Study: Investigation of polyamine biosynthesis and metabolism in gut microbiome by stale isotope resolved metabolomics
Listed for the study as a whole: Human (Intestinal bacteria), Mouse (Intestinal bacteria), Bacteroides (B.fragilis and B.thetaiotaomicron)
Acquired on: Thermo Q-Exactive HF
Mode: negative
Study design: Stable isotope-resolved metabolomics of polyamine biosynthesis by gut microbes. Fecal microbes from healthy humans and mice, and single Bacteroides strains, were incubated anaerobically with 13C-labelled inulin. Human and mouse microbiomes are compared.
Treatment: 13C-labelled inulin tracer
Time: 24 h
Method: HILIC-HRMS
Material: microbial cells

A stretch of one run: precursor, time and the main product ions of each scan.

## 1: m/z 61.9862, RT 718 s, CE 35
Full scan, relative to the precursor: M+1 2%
<mass>60.991 61.986</mass>
<ab>100 48</ab>

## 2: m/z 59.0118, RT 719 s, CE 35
<mass>57.974 59.012</mass>
<ab>1 100</ab>

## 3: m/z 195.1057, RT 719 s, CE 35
<mass>78.957 96.967 133.086 176.934 195.106</mass>
<ab>25 100 14 6 21</ab>

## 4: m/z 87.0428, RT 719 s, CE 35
<mass>72.091 87.043</mass>
<ab>1 100</ab>

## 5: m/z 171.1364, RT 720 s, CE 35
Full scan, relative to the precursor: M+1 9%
<mass>71.012 78.957 96.958 127.074 127.978 128.077 152.964 171.137</mass>
<ab>2 3 1 9 1 1 2 100</ab>

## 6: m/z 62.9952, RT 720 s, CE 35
<mass>61.986 62.995</mass>
<ab>100 9</ab>

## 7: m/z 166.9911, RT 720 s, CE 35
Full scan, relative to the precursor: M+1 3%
<mass>68.994 166.991</mass>
<ab>100 9</ab>

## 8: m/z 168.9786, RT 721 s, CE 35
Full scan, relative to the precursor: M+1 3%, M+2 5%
<mass>68.994 69.997 71.012 80.963 87.006 96.958 150.968 168.979</mass>
<ab>88 31 67 23 4 7 83 100</ab>

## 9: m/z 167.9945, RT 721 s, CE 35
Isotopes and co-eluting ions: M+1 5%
<mass>68.994 71.012 150.968</mass>
<ab>100 4 4</ab>

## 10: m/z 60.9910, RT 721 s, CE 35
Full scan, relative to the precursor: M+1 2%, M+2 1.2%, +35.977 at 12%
<mass>60.991</mass>
<ab>100</ab>

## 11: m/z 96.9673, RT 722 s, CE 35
<mass>78.957 96.967</mass>
<ab>100 20</ab>

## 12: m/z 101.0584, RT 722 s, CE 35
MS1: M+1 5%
<mass>56.994 60.991 101.058</mass>
<ab>5 2 100</ab>

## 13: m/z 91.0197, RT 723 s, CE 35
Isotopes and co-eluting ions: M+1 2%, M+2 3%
<mass>59.965 74.989 75.960 91.020</mass>
<ab>5 100 8 35</ab>

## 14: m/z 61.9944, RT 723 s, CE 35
<mass>60.991 61.986</mass>
<ab>100 47</ab>

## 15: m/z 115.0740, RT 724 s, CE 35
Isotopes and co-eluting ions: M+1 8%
<mass>59.012 71.012 83.012 84.015 115.074</mass>
<ab>2 15 22 1 100</ab>

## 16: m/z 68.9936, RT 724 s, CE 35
<mass>68.012 68.994</mass>
<ab>3 100</ab>

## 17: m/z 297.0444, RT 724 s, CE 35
<mass>149.007 150.007 223.026 264.982 265.983 281.013 282.015 282.993 297.045</mass>
<ab>100 7 7 52 9 24 6 11 98</ab>

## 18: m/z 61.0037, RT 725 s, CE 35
<mass>59.983 60.991</mass>
<ab>1 100</ab>

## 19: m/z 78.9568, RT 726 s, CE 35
<mass>78.917 78.957</mass>
<ab>2 100</ab>

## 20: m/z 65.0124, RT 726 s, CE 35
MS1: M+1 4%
<mass>63.991 64.005 65.012</mass>
<ab>1 1 100</ab>

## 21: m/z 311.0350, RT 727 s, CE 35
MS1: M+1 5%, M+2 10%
<mass>58.994 102.984 120.010 190.016</mass>
<ab>9 100 17 26</ab>

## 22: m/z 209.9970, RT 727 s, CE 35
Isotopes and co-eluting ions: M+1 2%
<mass>57.032 68.993 79.955 80.963 85.027 104.993 121.027 126.018 129.017 142.991 166.051 166.991 170.985</mass>
<ab>4 29 5 100 5 5 12 6 67 6 8 10 9</ab>

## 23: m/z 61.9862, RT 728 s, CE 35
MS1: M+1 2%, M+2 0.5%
<mass>52.339 56.435 61.986</mass>
<ab>2 3 100</ab>

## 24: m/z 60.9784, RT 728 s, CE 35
<mass>60.991</mass>
<ab>100</ab>

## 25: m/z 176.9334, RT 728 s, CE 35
<mass>78.957 158.923 176.933</mass>
<ab>100 29 25</ab>

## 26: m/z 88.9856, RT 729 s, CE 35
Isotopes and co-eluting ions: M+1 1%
<mass>59.012 60.991 73.009 88.986</mass>
<ab>5 100 5 72</ab>

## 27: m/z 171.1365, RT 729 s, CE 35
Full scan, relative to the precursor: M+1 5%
<mass>71.012 72.015 78.957 82.959 127.074 127.979 152.963 171.137</mass>
<ab>17 1 4 4 9 1 14 100</ab>

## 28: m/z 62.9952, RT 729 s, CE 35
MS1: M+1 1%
<mass>61.986 62.995</mass>
<ab>100 9</ab>

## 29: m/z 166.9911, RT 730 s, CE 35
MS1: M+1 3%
<mass>68.994 166.991</mass>
<ab>100 6</ab>

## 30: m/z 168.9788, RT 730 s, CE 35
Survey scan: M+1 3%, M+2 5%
<mass>68.994 69.997 71.012 80.963 150.968 168.979</mass>
<ab>15 6 58 17 76 100</ab>
